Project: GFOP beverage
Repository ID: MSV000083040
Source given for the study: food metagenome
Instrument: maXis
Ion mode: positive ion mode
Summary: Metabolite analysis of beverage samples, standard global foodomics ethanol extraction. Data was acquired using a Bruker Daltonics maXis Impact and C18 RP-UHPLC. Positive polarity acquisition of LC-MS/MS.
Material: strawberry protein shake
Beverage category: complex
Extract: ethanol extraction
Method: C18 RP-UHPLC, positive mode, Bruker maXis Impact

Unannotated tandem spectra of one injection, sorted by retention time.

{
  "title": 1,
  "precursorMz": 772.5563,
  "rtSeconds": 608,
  "mzs": [184.0753, 185.0783, 335.2607, 756.5618, 757.5669, 770.5115, 771.0171, 772.5508],
  "intensities": [100, 5, 4, 8, 2, 3, 3, 11]
}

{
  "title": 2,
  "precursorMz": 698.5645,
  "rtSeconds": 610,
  "mzs": [109.1024, 245.2279, 250.2534, 256.2668, 262.2554, 263.2554, 280.2663, 281.2673, 337.2774, 365.1086, 500.4934, 501.4855, 518.4998, 519.5031, 523.4567, 541.4672, 597.4910, 598.4952, 599.5046, 601.5261, 602.5263, 603.5344, 680.5540, 681.5493, 695.4652, 696.4628],
  "intensities": [3, 2, 7, 4, 100, 22, 18, 3, 2, 2, 7, 2, 11, 7, 2, 3, 13, 9, 4, 10, 6, 2, 7, 3, 4, 3]
}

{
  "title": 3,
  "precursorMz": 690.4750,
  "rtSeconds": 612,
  "mzs": [597.4846, 687.5113, 690.4777],
  "intensities": [3, 3, 100]
}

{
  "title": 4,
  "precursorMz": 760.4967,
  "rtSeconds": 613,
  "mzs": [81.0726, 95.0874, 120.9680, 121.1007, 145.9988, 164.0095, 182.0209, 184.0752, 185.0772, 261.2246, 263.2401, 437.2114, 438.2152, 439.2240, 457.2365, 597.4944, 598.4999, 599.5048, 601.5267, 602.5314, 617.5200, 618.5132, 619.4759, 620.4805, 621.4815, 637.4780, 717.4518, 718.4565, 719.4581, 756.4955, 757.0088, 757.4979, 757.5493, 758.0050, 758.5760, 760.4953],
  "intensities": [2, 2, 33, 3, 3, 85, 2, 100, 6, 3, 3, 5, 3, 6, 3, 42, 19, 9, 10, 5, 8, 3, 72, 36, 8, 3, 40, 16, 5, 3, 11, 8, 5, 4, 7, 67]
}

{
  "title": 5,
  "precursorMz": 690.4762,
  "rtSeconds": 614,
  "mzs": [597.5002, 687.4522, 688.4822, 690.4770],
  "intensities": [6, 4, 3, 100]
}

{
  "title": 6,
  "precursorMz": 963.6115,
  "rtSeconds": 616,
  "mzs": [337.2757, 339.2968, 597.4924, 681.3608, 683.3699, 684.3659, 685.3816, 782.4716, 800.5345, 921.2909, 963.6110],
  "intensities": [1, 1, 1, 2, 4, 2, 2, 1, 1, 1, 100]
}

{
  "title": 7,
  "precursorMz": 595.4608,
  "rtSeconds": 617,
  "mzs": [310.3127, 313.1992, 593.4417, 595.4594],
  "intensities": [3, 5, 16, 100]
}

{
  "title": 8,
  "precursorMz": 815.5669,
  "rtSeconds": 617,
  "mzs": [115.0769, 117.0957, 175.1342, 184.0756, 185.0798, 185.1187, 335.2624, 533.2795, 637.4832, 647.4875, 680.4809, 812.5289, 812.5924, 813.5267, 814.0557, 815.5643],
  "intensities": [3, 2, 2, 41, 2, 2, 2, 2, 5, 1, 2, 2, 2, 41, 14, 100]
}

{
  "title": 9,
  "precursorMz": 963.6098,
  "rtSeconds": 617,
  "mzs": [335.2632, 341.3097, 597.5049, 681.3518, 682.3472, 683.3646, 685.3793, 800.5378, 801.5301, 961.6516, 963.6085],
  "intensities": [2, 1, 2, 4, 1, 3, 2, 2, 2, 2, 100]
}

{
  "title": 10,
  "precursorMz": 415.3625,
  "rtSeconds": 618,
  "mzs": [123.0840, 135.0835, 151.0775, 152.0808, 163.1171, 165.0928, 177.0933, 191.1100, 205.1215],
  "intensities": [5, 5, 100, 17, 5, 5, 32, 25, 6]
}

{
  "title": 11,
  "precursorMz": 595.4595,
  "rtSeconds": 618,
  "mzs": [310.3201, 313.2027, 593.4001, 593.9051, 595.4606],
  "intensities": [4, 9, 14, 8, 100]
}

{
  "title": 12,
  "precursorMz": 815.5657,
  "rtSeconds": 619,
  "mzs": [115.0784, 184.0751, 185.0796, 637.4798, 761.4812, 813.5602, 814.0549, 815.5645],
  "intensities": [3, 69, 6, 5, 3, 34, 22, 100]
}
